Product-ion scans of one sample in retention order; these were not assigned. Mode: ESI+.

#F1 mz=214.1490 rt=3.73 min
55.054 <145>; 80.052 <145>; 83.083 <307>; 83.094 <219>; 85.063 <120>
108.078 <103>; 112.112 <999>; 112.121 <136>; 113.114 <117>; 113.122 <122>
114.090 <179>; 115.056 <106>; 119.088 <97>; 121.033 <97>; 122.094 <92>
130.076 <113>; 142.053 <92>; 159.090 <115>; 159.112 <113>; 169.074 <179>
169.102 <147>; 169.109 <138>; 170.094 <143>; 170.104 <176>; 170.113 <118>
171.093 <260>; 171.103 <164>; 172.062 <143>; 172.114 <132>; 173.115 <182>
174.097 <117>; 186.125 <156>; 187.093 <133>; 199.119 <136>; 200.110 <103>
214.151 <91>

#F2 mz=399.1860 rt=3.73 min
109.068 <136>; 112.112 <139>; 113.066 <122>; 114.052 <101>; 114.064 <117>
117.076 <136>; 122.103 <95>; 123.079 <239>; 123.087 <114>; 128.072 <131>
135.074 <101>; 144.067 <262>; 144.081 <104>; 145.061 <100>; 147.087 <163>
159.079 <154>; 163.116 <129>; 171.116 <94>; 176.115 <97>; 179.105 <96>
187.110 <202>; 189.090 <999>; 195.108 <97>; 203.114 <98>; 205.117 <102>
205.126 <108>; 222.160 <101>; 257.113 <196>; 323.164 <307>; 350.198 <90>
355.203 <93>; 369.210 <94>; 381.206 <207>; 381.242 <177>; 382.231 <110>
382.256 <131>

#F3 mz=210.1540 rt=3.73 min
54.038 <155>; 55.055 <123>; 79.056 <174>; 82.066 <240>; 83.086 <442>
86.099 <158>; 94.073 <154>; 98.097 <139>; 106.072 <224>; 111.083 <208>
112.106 <254>; 112.112 <999>; 112.117 <277>; 121.089 <609>; 121.100 <275>
122.093 <142>; 124.074 <126>; 125.112 <202>; 129.069 <398>; 135.093 <167>
137.065 <186>; 138.132 <227>; 139.123 <319>; 150.131 <136>; 153.122 <161>
154.073 <155>; 164.108 <136>; 167.066 <243>; 167.095 <231>; 170.081 <205>
178.129 <152>; 181.105 <130>; 183.084 <155>; 195.091 <145>; 195.107 <682>
196.088 <212>

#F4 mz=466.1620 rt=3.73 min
86.096 <94>; 95.091 <125>; 98.099 <88>; 109.070 <103>; 112.078 <184>
112.112 <141>; 123.081 <196>; 129.078 <96>; 130.051 <205>; 145.064 <223>
149.099 <252>; 162.023 <135>; 177.032 <661>; 177.040 <263>; 178.043 <143>
195.101 <138>; 196.109 <99>; 198.097 <109>; 210.111 <150>; 217.091 <209>
219.037 <98>; 262.124 <105>; 273.128 <514>; 273.143 <84>; 292.189 <107>
301.124 <999>; 302.124 <99>; 318.175 <103>; 321.183 <90>; 337.136 <98>
367.187 <743>; 395.663 <94>; 448.252 <100>; 448.279 <175>; 449.182 <132>
449.242 <135>

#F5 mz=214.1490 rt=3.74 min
81.076 <82>; 83.085 <356>; 84.087 <65>; 85.064 <136>; 94.070 <58>
95.078 <76>; 96.062 <60>; 112.113 <999>; 114.097 <65>; 115.057 <78>
121.097 <84>; 124.121 <85>; 128.063 <133>; 128.072 <79>; 130.071 <65>
130.079 <72>; 141.072 <70>; 141.996 <61>; 146.071 <74>; 156.085 <81>
158.099 <187>; 169.069 <77>; 169.079 <69>; 170.107 <58>; 171.071 <68>
172.086 <92>; 172.108 <130>; 173.102 <55>; 173.114 <65>; 179.040 <88>
181.079 <88>; 186.060 <166>; 196.048 <60>; 199.092 <85>; 199.107 <62>
200.102 <79>

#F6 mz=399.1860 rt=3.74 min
86.098 <323>; 96.086 <159>; 111.051 <319>; 112.113 <407>; 114.056 <169>
115.051 <164>; 116.072 <179>; 123.081 <845>; 133.060 <165>; 135.079 <262>
135.091 <240>; 137.093 <206>; 143.117 <197>; 145.063 <289>; 145.099 <164>
147.079 <438>; 147.124 <217>; 165.092 <274>; 166.135 <164>; 175.111 <166>
187.114 <253>; 189.088 <999>; 189.096 <290>; 205.126 <330>; 238.121 <283>
257.119 <564>; 280.217 <173>; 282.179 <290>; 318.171 <206>; 323.165 <285>
381.191 <232>; 381.225 <306>; 381.251 <207>; 382.197 <361>; 382.221 <229>
382.248 <204>

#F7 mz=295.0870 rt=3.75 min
93.070 <218>; 109.104 <227>; 112.110 <395>; 118.067 <515>; 119.091 <240>
122.097 <350>; 123.079 <538>; 123.085 <308>; 129.064 <221>; 136.081 <230>
137.101 <363>; 138.064 <258>; 139.076 <292>; 144.104 <280>; 149.022 <310>
151.110 <218>; 153.028 <268>; 158.095 <304>; 164.112 <401>; 177.019 <283>
177.114 <403>; 195.036 <999>; 195.113 <578>; 207.095 <335>; 207.106 <538>
213.121 <289>; 217.142 <275>; 224.183 <255>; 235.142 <469>; 237.112 <356>
249.107 <274>; 259.156 <255>; 260.142 <418>; 277.160 <731>; 277.202 <227>
278.213 <427>

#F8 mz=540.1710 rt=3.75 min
135.081 <154>; 195.048 <29>; 241.086 <288>; 242.097 <31>; 255.108 <41>
256.110 <999>; 257.066 <297>; 257.113 <127>; 257.128 <29>; 258.059 <35>
289.091 <852>; 290.097 <98>; 361.112 <578>; 362.117 <160>; 378.137 <447>
379.140 <75>; 385.670 <40>

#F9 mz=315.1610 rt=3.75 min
85.067 <339>; 86.096 <215>; 93.072 <472>; 95.085 <999>; 95.095 <219>
99.045 <304>; 109.066 <294>; 109.101 <872>; 109.108 <259>; 110.105 <234>
111.082 <215>; 112.113 <286>; 120.080 <207>; 122.066 <281>; 123.079 <449>
124.115 <215>; 135.092 <330>; 137.094 <595>; 137.103 <489>; 149.099 <247>
155.100 <213>; 160.116 <257>; 163.117 <236>; 167.104 <238>; 196.118 <257>
196.140 <210>; 200.068 <205>; 201.140 <246>; 204.139 <263>; 214.147 <314>
217.167 <313>; 234.122 <218>; 254.050 <432>; 256.131 <339>; 256.167 <194>
298.186 <271>

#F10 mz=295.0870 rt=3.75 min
69.076 <254>; 95.088 <302>; 107.068 <278>; 109.078 <357>; 112.117 <446>
121.082 <251>; 122.096 <240>; 122.102 <276>; 123.081 <355>; 123.088 <596>
124.074 <251>; 124.119 <488>; 127.075 <230>; 135.090 <349>; 135.101 <371>
137.093 <332>; 139.048 <254>; 144.078 <243>; 146.060 <365>; 149.028 <332>
149.064 <437>; 163.113 <381>; 163.123 <233>; 177.020 <239>; 179.111 <287>
193.122 <455>; 195.030 <853>; 195.045 <329>; 196.140 <377>; 207.100 <999>
213.125 <613>; 218.160 <281>; 237.106 <637>; 249.113 <359>; 250.115 <305>
277.205 <329>

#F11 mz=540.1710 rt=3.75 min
127.040 <22>; 130.092 <21>; 135.082 <268>; 145.050 <45>; 149.061 <21>
152.070 <24>; 171.076 <22>; 195.046 <39>; 221.061 <21>; 241.084 <165>
241.097 <56>; 255.095 <32>; 255.106 <36>; 256.110 <999>; 257.063 <253>
257.103 <29>; 257.116 <117>; 258.070 <52>; 258.126 <26>; 275.089 <35>
284.101 <21>; 289.091 <893>; 290.095 <160>; 329.160 <27>; 361.111 <585>
362.116 <93>; 378.138 <388>; 378.155 <92>; 379.143 <122>; 455.306 <25>
522.269 <62>; 523.287 <33>

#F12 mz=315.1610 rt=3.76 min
86.096 <495>; 95.049 <227>; 95.087 <508>; 97.069 <395>; 104.111 <361>
109.101 <963>; 113.058 <358>; 113.120 <468>; 123.079 <371>; 123.090 <254>
127.084 <251>; 132.096 <368>; 137.096 <999>; 141.072 <341>; 144.064 <270>
144.069 <269>; 155.113 <234>; 157.132 <234>; 159.105 <231>; 174.085 <334>
177.135 <247>; 188.113 <261>; 196.134 <338>; 212.124 <291>; 214.147 <427>
216.121 <259>; 233.186 <237>; 234.112 <354>; 238.171 <388>; 255.149 <609>
257.127 <333>; 260.167 <268>; 270.208 <251>; 297.177 <428>; 298.185 <298>
315.164 <723>

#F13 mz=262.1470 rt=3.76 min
81.072 <62>; 94.067 <44>; 96.079 <51>; 97.069 <41>; 104.106 <58>
105.070 <50>; 107.075 <51>; 107.080 <44>; 107.090 <47>; 110.103 <38>
120.080 <66>; 121.089 <210>; 123.083 <54>; 132.077 <43>; 134.096 <215>
134.104 <173>; 135.084 <61>; 135.094 <63>; 135.105 <124>; 148.116 <53>
160.112 <62>; 162.095 <88>; 162.124 <48>; 163.088 <140>; 163.095 <40>
164.109 <45>; 178.162 <86>; 180.103 <999>; 181.098 <62>; 181.109 <149>
184.074 <42>; 190.168 <38>; 216.176 <176>; 226.156 <49>; 244.171 <275>
245.181 <58>

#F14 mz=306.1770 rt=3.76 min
109.063 <132>; 109.102 <140>; 112.114 <329>; 119.087 <129>; 120.081 <191>
121.091 <320>; 122.099 <286>; 130.057 <135>; 134.099 <160>; 144.084 <122>
148.075 <125>; 149.097 <188>; 160.078 <120>; 160.109 <256>; 161.099 <169>
161.115 <148>; 162.092 <341>; 164.109 <354>; 169.090 <132>; 176.145 <293>
178.124 <354>; 180.145 <125>; 194.122 <127>; 195.108 <202>; 200.128 <144>
215.124 <125>; 218.159 <168>; 224.133 <202>; 225.128 <165>; 260.199 <274>
260.213 <171>; 265.108 <145>; 270.190 <133>; 288.196 <999>; 289.192 <254>
306.175 <467>

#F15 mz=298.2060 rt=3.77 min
95.063 <46>; 97.071 <32>; 98.095 <93>; 98.102 <77>; 100.081 <45>
101.060 <142>; 112.113 <366>; 119.089 <49>; 123.083 <221>; 124.082 <46>
124.114 <35>; 125.065 <31>; 125.099 <35>; 133.100 <31>; 134.097 <30>
135.081 <42>; 135.104 <31>; 140.141 <53>; 148.117 <32>; 151.079 <31>
165.021 <44>; 173.072 <32>; 180.175 <999>; 181.139 <31>; 181.182 <115>
182.151 <39>; 207.133 <30>; 207.151 <133>; 217.142 <30>; 222.188 <338>
223.181 <30>; 223.195 <42>; 225.156 <39>; 252.195 <41>; 280.228 <654>
281.231 <72>

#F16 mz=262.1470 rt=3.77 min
91.055 <48>; 95.088 <65>; 104.106 <66>; 107.074 <102>; 107.085 <54>
108.082 <61>; 112.113 <47>; 120.081 <87>; 121.091 <396>; 122.093 <75>
122.100 <92>; 123.078 <78>; 125.100 <46>; 134.097 <472>; 135.096 <71>
135.104 <64>; 136.113 <61>; 138.137 <45>; 144.088 <53>; 146.100 <72>
148.116 <151>; 161.115 <61>; 162.107 <47>; 163.085 <250>; 163.125 <46>
172.110 <83>; 174.107 <59>; 174.137 <70>; 178.158 <56>; 180.103 <999>
181.100 <165>; 181.116 <49>; 203.149 <54>; 216.175 <193>; 226.162 <71>
244.171 <212>

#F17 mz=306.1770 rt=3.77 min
107.083 <333>; 112.111 <773>; 121.070 <285>; 122.098 <888>; 123.077 <261>
124.073 <285>; 125.052 <429>; 134.099 <532>; 135.081 <253>; 135.103 <307>
135.111 <261>; 138.090 <454>; 148.114 <378>; 159.108 <469>; 162.101 <289>
164.106 <795>; 174.094 <280>; 176.152 <367>; 178.127 <253>; 179.123 <245>
200.147 <344>; 207.117 <540>; 225.128 <378>; 232.127 <265>; 232.140 <244>
237.127 <301>; 242.164 <326>; 246.151 <487>; 260.201 <623>; 270.207 <307>
288.194 <999>; 288.208 <598>; 289.151 <395>; 289.196 <323>; 291.141 <349>
306.176 <476>

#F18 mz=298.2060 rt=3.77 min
83.086 <91>; 91.053 <53>; 95.087 <41>; 98.093 <95>; 98.100 <198>
100.079 <47>; 101.058 <112>; 107.088 <51>; 108.087 <36>; 112.113 <250>
119.090 <44>; 122.102 <38>; 123.079 <74>; 123.085 <74>; 124.076 <78>
124.085 <58>; 126.125 <44>; 135.076 <42>; 138.091 <35>; 140.144 <74>
149.097 <33>; 152.111 <40>; 159.096 <35>; 172.123 <41>; 180.174 <999>
180.184 <311>; 181.173 <36>; 182.157 <75>; 207.153 <41>; 222.188 <355>
223.190 <60>; 240.115 <39>; 262.217 <35>; 270.049 <62>; 280.228 <666>
281.235 <252>

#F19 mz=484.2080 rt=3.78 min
104.107 <278>; 184.074 <999>; 185.074 <22>; 466.223 <68>

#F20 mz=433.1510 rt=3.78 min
76.022 <259>; 84.043 <34>; 89.059 <44>; 112.075 <31>; 112.112 <27>
116.015 <152>; 130.054 <32>; 138.094 <33>; 144.010 <63>; 144.017 <87>
145.062 <39>; 162.023 <982>; 170.028 <39>; 174.100 <32>; 179.049 <999>
189.096 <31>; 199.077 <41>; 201.105 <189>; 201.116 <121>; 202.107 <33>
216.120 <31>; 217.129 <53>; 219.144 <29>; 232.092 <27>; 233.057 <105>
233.071 <33>; 234.084 <31>; 236.118 <31>; 245.062 <36>; 304.187 <28>
318.109 <28>; 374.200 <27>; 387.232 <30>; 402.210 <27>; 416.234 <53>
416.267 <36>

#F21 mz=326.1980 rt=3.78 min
91.053 <46>; 107.084 <50>; 111.047 <65>; 111.085 <51>; 112.113 <999>
112.121 <157>; 113.115 <46>; 114.053 <45>; 119.086 <50>; 121.103 <74>
121.109 <68>; 123.073 <69>; 123.081 <207>; 123.088 <121>; 124.089 <58>
125.060 <57>; 128.071 <79>; 135.084 <115>; 138.094 <70>; 139.071 <63>
139.079 <53>; 140.116 <52>; 149.101 <50>; 166.125 <46>; 168.111 <56>
173.106 <58>; 176.115 <73>; 179.107 <60>; 210.120 <59>; 224.155 <46>
226.143 <73>; 226.160 <54>; 265.144 <51>; 281.156 <55>; 308.225 <79>
326.203 <102>

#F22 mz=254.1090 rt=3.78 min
77.040 <48>; 79.055 <63>; 81.073 <200>; 84.044 <32>; 86.062 <109>
87.050 <31>; 95.086 <49>; 98.099 <63>; 105.067 <44>; 107.088 <35>
108.083 <46>; 109.065 <197>; 109.073 <108>; 110.101 <54>; 112.115 <40>
119.090 <72>; 120.085 <32>; 121.089 <34>; 123.080 <999>; 124.090 <45>
126.090 <87>; 126.098 <40>; 138.094 <61>; 139.078 <33>; 146.094 <34>
147.081 <33>; 150.094 <34>; 151.076 <36>; 152.107 <31>; 153.068 <35>
154.089 <35>; 166.123 <140>; 176.105 <34>; 212.131 <54>; 219.144 <38>
238.095 <37>

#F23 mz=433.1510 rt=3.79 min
76.024 <246>; 89.062 <67>; 115.075 <58>; 116.018 <96>; 116.073 <68>
120.080 <78>; 127.077 <58>; 130.055 <71>; 133.086 <141>; 144.010 <169>
145.064 <59>; 162.021 <730>; 163.030 <106>; 177.092 <76>; 179.050 <999>
180.050 <67>; 187.113 <55>; 199.073 <87>; 201.106 <147>; 233.057 <78>
233.168 <64>; 256.104 <62>; 257.092 <93>; 261.141 <54>; 262.149 <55>
270.169 <56>; 304.134 <91>; 310.142 <56>; 326.204 <57>; 332.242 <54>
345.187 <98>; 351.064 <59>; 398.228 <70>; 415.238 <55>; 416.203 <75>
416.227 <114>

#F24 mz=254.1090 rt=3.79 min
79.056 <84>; 81.069 <216>; 82.070 <23>; 86.062 <71>; 87.047 <37>
97.066 <30>; 106.071 <20>; 108.079 <52>; 109.065 <347>; 110.059 <38>
110.068 <33>; 119.084 <101>; 122.097 <47>; 123.081 <999>; 124.077 <28>
124.086 <120>; 126.092 <59>; 127.056 <26>; 132.084 <26>; 135.081 <23>
137.097 <25>; 138.073 <23>; 138.091 <90>; 139.075 <113>; 139.130 <23>
148.119 <40>; 150.091 <45>; 153.066 <23>; 159.120 <21>; 162.134 <27>
164.081 <26>; 166.124 <73>; 180.099 <23>; 197.113 <27>; 210.124 <21>
237.148 <47>

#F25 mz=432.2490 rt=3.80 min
89.060 <999>; 102.061 <35>; 109.113 <50>; 115.079 <55>; 130.050 <34>
133.086 <814>; 133.094 <232>; 134.088 <31>; 134.093 <69>; 136.080 <36>
137.101 <39>; 147.084 <34>; 159.088 <29>; 162.022 <88>; 162.030 <61>
177.114 <126>; 179.050 <107>; 179.063 <50>; 183.115 <34>; 184.074 <32>
203.096 <44>; 242.116 <34>; 270.168 <34>; 290.226 <53>; 327.153 <42>
332.177 <40>; 333.184 <37>; 338.715 <42>; 344.204 <34>; 391.122 <32>
396.237 <53>; 414.216 <29>; 414.232 <67>; 415.206 <37>; 415.254 <39>
432.246 <330>

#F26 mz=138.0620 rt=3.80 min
65.039 <75>; 77.040 <964>; 78.044 <80>; 78.054 <62>; 79.046 <43>
80.048 <100>; 80.052 <242>; 80.066 <31>; 82.060 <37>; 88.953 <36>
91.054 <999>; 92.048 <91>; 92.055 <133>; 93.050 <54>; 93.059 <66>
93.068 <237>; 94.061 <98>; 94.069 <67>; 94.076 <146>; 95.077 <39>
103.050 <118>; 103.057 <223>; 104.051 <286>; 105.057 <501>; 108.090 <37>
110.093 <28>; 111.043 <27>; 118.063 <92>; 118.071 <65>; 119.075 <32>
119.083 <45>; 120.082 <750>; 121.078 <50>; 121.087 <41>; 123.070 <569>
124.072 <99>

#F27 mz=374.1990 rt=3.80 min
86.027 <126>; 86.096 <999>; 102.060 <294>; 105.072 <123>; 112.113 <126>
114.060 <264>; 120.082 <154>; 123.080 <249>; 123.085 <138>; 129.072 <180>
131.093 <161>; 132.106 <420>; 133.103 <205>; 144.064 <550>; 147.077 <354>
148.121 <150>; 160.075 <127>; 179.117 <125>; 187.151 <143>; 189.094 <152>
197.127 <679>; 197.138 <538>; 198.103 <140>; 213.137 <137>; 215.114 <121>
215.140 <603>; 229.141 <118>; 230.123 <129>; 243.135 <527>; 246.154 <164>
272.177 <120>; 314.178 <137>; 316.186 <153>; 356.223 <222>; 357.211 <137>
374.197 <661>

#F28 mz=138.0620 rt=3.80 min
65.038 <34>; 77.039 <831>; 78.043 <21>; 78.049 <26>; 79.054 <68>
80.050 <212>; 80.058 <69>; 91.055 <999>; 91.060 <330>; 92.049 <124>
92.062 <105>; 92.068 <29>; 93.071 <437>; 94.062 <74>; 94.069 <155>
103.056 <452>; 104.051 <532>; 105.057 <383>; 105.065 <142>; 118.067 <154>
119.074 <100>; 120.082 <513>; 123.069 <515>; 138.063 <42>

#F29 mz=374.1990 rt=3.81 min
84.089 <140>; 86.097 <999>; 95.088 <131>; 102.056 <125>; 107.090 <190>
112.113 <284>; 112.122 <188>; 114.057 <113>; 121.091 <113>; 123.087 <92>
124.075 <114>; 132.104 <257>; 133.099 <156>; 142.135 <114>; 144.071 <159>
147.077 <354>; 151.113 <157>; 165.093 <107>; 175.093 <117>; 188.109 <166>
197.128 <292>; 208.101 <92>; 215.138 <364>; 227.123 <93>; 243.133 <179>
243.146 <116>; 256.174 <93>; 263.189 <96>; 275.175 <104>; 287.179 <165>
297.094 <141>; 338.172 <104>; 356.195 <132>; 356.213 <139>; 357.146 <176>
374.195 <344>

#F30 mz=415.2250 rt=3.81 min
89.061 <999>; 104.111 <81>; 112.112 <51>; 116.075 <55>; 121.101 <73>
123.084 <76>; 127.051 <44>; 133.088 <515>; 134.092 <41>; 144.078 <47>
145.062 <72>; 151.114 <90>; 159.118 <39>; 172.102 <43>; 175.119 <44>
177.091 <48>; 177.112 <66>; 194.127 <59>; 208.071 <41>; 211.134 <69>
224.132 <58>; 229.137 <70>; 237.112 <66>; 260.123 <51>; 274.177 <44>
315.246 <58>; 318.203 <50>; 340.165 <44>; 370.199 <51>; 397.187 <67>
397.240 <57>; 398.213 <43>; 398.230 <45>; 398.246 <81>; 398.264 <55>
415.229 <212>

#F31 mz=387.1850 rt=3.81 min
97.065 <49>; 107.088 <43>; 109.104 <48>; 112.113 <65>; 116.080 <46>
121.104 <47>; 122.101 <42>; 123.082 <584>; 129.072 <62>; 130.051 <87>
130.115 <38>; 131.092 <66>; 135.034 <39>; 144.064 <113>; 144.072 <121>
145.063 <55>; 147.078 <225>; 151.086 <37>; 152.058 <999>; 160.074 <48>
176.162 <41>; 189.088 <691>; 195.022 <56>; 226.148 <57>; 236.172 <41>
244.141 <48>; 247.132 <60>; 253.158 <41>; 306.138 <69>; 342.185 <51>
347.174 <36>; 369.213 <51>; 369.242 <55>; 370.209 <49>; 370.254 <42>
387.189 <85>

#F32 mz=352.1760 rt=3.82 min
97.063 <338>; 109.069 <287>; 112.116 <726>; 114.056 <313>; 121.098 <259>
122.095 <258>; 123.085 <364>; 124.082 <391>; 135.078 <308>; 137.094 <300>
138.090 <308>; 149.106 <465>; 151.114 <502>; 152.137 <278>; 162.135 <255>
175.112 <316>; 188.118 <261>; 192.178 <470>; 193.093 <333>; 209.082 <999>
225.114 <269>; 253.094 <311>; 265.136 <502>; 265.146 <558>; 275.174 <288>
291.135 <291>; 306.221 <286>; 316.194 <279>; 334.173 <283>; 334.198 <385>
334.213 <294>; 334.238 <476>; 335.181 <327>; 335.230 <347>; 335.250 <364>
352.175 <984>

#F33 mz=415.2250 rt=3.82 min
89.059 <999>; 89.067 <513>; 90.068 <97>; 112.112 <121>; 119.087 <70>
120.074 <65>; 123.080 <70>; 124.087 <90>; 133.087 <843>; 134.094 <76>
139.080 <70>; 150.091 <68>; 153.091 <107>; 165.095 <107>; 169.087 <81>
175.121 <133>; 177.114 <74>; 180.127 <64>; 187.111 <90>; 201.130 <74>
204.109 <62>; 217.047 <62>; 236.142 <59>; 253.151 <60>; 255.009 <120>
272.133 <74>; 275.192 <62>; 277.116 <64>; 287.122 <61>; 296.151 <60>
310.169 <58>; 316.139 <70>; 397.190 <62>; 397.221 <130>; 398.174 <93>
398.250 <262>

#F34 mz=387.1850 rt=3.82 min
79.054 <64>; 112.110 <23>; 112.117 <48>; 114.052 <38>; 119.091 <31>
121.100 <26>; 123.082 <195>; 124.085 <40>; 135.028 <27>; 135.036 <47>
137.097 <28>; 138.058 <33>; 144.066 <85>; 145.055 <25>; 147.079 <64>
147.085 <46>; 152.058 <999>; 153.101 <39>; 167.116 <45>; 175.071 <27>
189.087 <97>; 190.094 <34>; 206.125 <24>; 213.051 <34>; 226.166 <23>
233.151 <41>; 245.161 <24>; 259.152 <37>; 262.195 <23>; 277.133 <40>
327.156 <26>; 328.201 <27>; 330.208 <27>; 369.219 <30>; 369.262 <31>
370.211 <59>

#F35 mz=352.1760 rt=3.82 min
110.101 <233>; 112.114 <999>; 114.058 <460>; 121.100 <263>; 123.089 <371>
127.058 <166>; 130.051 <217>; 133.103 <166>; 135.078 <233>; 137.105 <327>
140.106 <184>; 150.090 <240>; 152.144 <254>; 162.096 <297>; 165.090 <187>
170.083 <188>; 188.145 <194>; 193.123 <222>; 209.079 <547>; 209.093 <167>
234.122 <177>; 239.132 <297>; 242.111 <169>; 247.133 <322>; 260.176 <169>
265.133 <333>; 265.148 <371>; 270.136 <273>; 274.183 <167>; 292.198 <243>
334.184 <275>; 334.240 <420>; 335.161 <228>; 335.192 <174>; 335.242 <225>
352.177 <269>

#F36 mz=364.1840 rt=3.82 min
110.098 <343>; 115.078 <356>; 122.098 <436>; 123.085 <503>; 138.094 <559>
148.115 <783>; 152.116 <400>; 163.109 <330>; 172.119 <328>; 198.116 <607>
204.106 <409>; 209.095 <339>; 230.106 <330>; 234.117 <463>; 237.167 <347>
244.113 <343>; 244.123 <330>; 258.194 <349>; 264.130 <422>; 272.172 <356>
282.144 <736>; 300.195 <347>; 305.113 <450>; 305.151 <362>; 305.164 <426>
305.213 <418>; 306.214 <396>; 318.219 <826>; 329.211 <332>; 346.176 <453>
346.197 <999>; 346.213 <609>; 346.229 <551>; 347.200 <613>; 347.226 <722>
348.193 <343>

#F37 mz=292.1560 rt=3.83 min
106.071 <304>; 109.065 <489>; 109.079 <397>; 112.112 <397>; 120.079 <380>
121.089 <293>; 122.095 <583>; 122.102 <475>; 123.085 <773>; 134.100 <362>
136.077 <442>; 146.106 <239>; 147.083 <355>; 148.110 <244>; 150.129 <256>
159.110 <403>; 162.096 <237>; 164.106 <278>; 165.104 <262>; 166.092 <238>
174.092 <232>; 174.126 <486>; 175.093 <379>; 176.110 <259>; 186.124 <276>
192.147 <248>; 193.075 <289>; 204.141 <256>; 232.174 <265>; 234.147 <324>
244.163 <242>; 246.190 <611>; 274.185 <999>; 275.171 <259>; 275.181 <463>
275.204 <295>

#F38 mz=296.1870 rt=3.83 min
79.055 <112>; 81.039 <85>; 81.072 <83>; 83.086 <195>; 95.085 <132>
109.067 <156>; 109.079 <80>; 112.077 <84>; 112.113 <999>; 120.090 <89>
123.077 <139>; 123.088 <131>; 133.103 <97>; 137.063 <88>; 137.091 <123>
138.094 <108>; 153.062 <106>; 160.113 <87>; 163.119 <194>; 167.117 <100>
177.017 <107>; 178.133 <183>; 189.143 <83>; 194.167 <102>; 208.109 <116>
227.053 <92>; 232.166 <94>; 236.130 <122>; 250.215 <89>; 260.182 <107>
261.195 <114>; 279.165 <104>; 279.179 <104>; 279.203 <145>; 279.215 <127>
296.183 <240>

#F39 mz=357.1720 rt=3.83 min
84.043 <180>; 97.063 <283>; 100.111 <162>; 104.108 <240>; 109.103 <168>
112.112 <999>; 112.123 <160>; 115.050 <223>; 117.069 <166>; 121.104 <168>
122.095 <198>; 123.077 <416>; 123.085 <507>; 130.049 <301>; 137.099 <331>
138.095 <239>; 139.078 <194>; 141.057 <465>; 142.128 <158>; 145.064 <787>
156.070 <161>; 158.066 <170>; 168.139 <666>; 195.143 <178>; 196.072 <180>
212.124 <399>; 212.136 <328>; 216.152 <162>; 225.121 <185>; 230.120 <243>
240.132 <245>; 275.174 <190>; 276.142 <156>; 339.218 <198>; 339.248 <188>
340.220 <271>

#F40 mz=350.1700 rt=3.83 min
83.085 <280>; 104.109 <253>; 109.071 <315>; 112.114 <778>; 122.104 <377>
123.081 <977>; 137.105 <400>; 138.090 <277>; 148.115 <361>; 160.109 <316>
162.094 <263>; 162.126 <257>; 164.105 <382>; 164.113 <365>; 173.109 <285>
175.114 <346>; 176.112 <328>; 188.148 <368>; 204.183 <262>; 224.097 <394>
226.165 <325>; 244.211 <265>; 258.194 <281>; 262.178 <328>; 268.113 <298>
268.124 <419>; 272.173 <493>; 290.180 <331>; 292.180 <328>; 304.193 <460>
314.206 <392>; 315.209 <283>; 332.187 <578>; 332.202 <496>; 332.223 <999>
333.222 <773>

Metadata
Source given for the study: cover crops
Preparation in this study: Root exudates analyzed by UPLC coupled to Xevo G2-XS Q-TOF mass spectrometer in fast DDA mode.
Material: root exudate
Study: CoverCrop RootExudates LCMS/MS DDA
